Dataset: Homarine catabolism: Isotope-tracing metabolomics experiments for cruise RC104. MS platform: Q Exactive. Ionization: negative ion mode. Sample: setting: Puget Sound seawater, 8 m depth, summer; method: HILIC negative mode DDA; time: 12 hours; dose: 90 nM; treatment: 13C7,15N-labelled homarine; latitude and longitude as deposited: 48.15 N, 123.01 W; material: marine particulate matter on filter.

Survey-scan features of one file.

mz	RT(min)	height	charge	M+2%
199.0618	23.83	6.1e4	-	-
152.0342	23.83	2.9e4	-	-
121.0143	23.83	2.8e4	-	-
103.0163	23.83	2.6e4	-	-
61.0030	23.83	2.5e4	-	-
109.0281	23.83	2.3e4	-	-
146.0713	23.84	8.7e4	-	-
94.9629	23.84	6.5e4	-	-
93.0190	23.84	4.4e4	-	-
158.0713	23.84	3.7e4	-	-
61.9980	23.84	3.5e4	-	-
149.0709	23.84	2.8e4	-	-
157.0109	23.84	2.3e4	-	-
200.0570	23.86	6.1e4	-	-
122.0711	23.86	4.5e4	-	-
246.0993	23.86	4.4e4	-	-
124.0266	23.86	3.4e4	-	-
212.2365	23.86	3.2e4	-	-
160.0142	23.86	3.0e4	-	-
102.9874	23.88	5.1e4	-	-
135.9815	23.88	3.0e4	-	-
185.0558	23.88	2.4e4	-	-
174.9402	23.88	2.2e4	-	-
119.0602	23.90	5.4e4	-	-
192.0519	23.90	3.7e4	-	-
137.0474	23.90	2.5e4	-	-
111.9877	23.91	5.4e4	-	-
123.0317	23.91	2.9e4	-	-
133.0143	23.91	2.9e4	-	-
153.0488	23.93	4.3e4	-	-
141.9835	23.93	3.0e4	-	-
242.0679	23.93	2.8e4	-	-
135.0426	23.93	2.7e4	-	-
111.0272	23.93	2.2e4	-	-
202.0615	23.95	3.4e4	-	-
147.0383	23.95	3.2e4	-	-
196.0358	23.95	3.1e4	-	-
194.0926	23.95	2.4e4	-	-
131.0449	23.97	5.8e4	-	-
121.0588	23.97	3.5e4	-	-
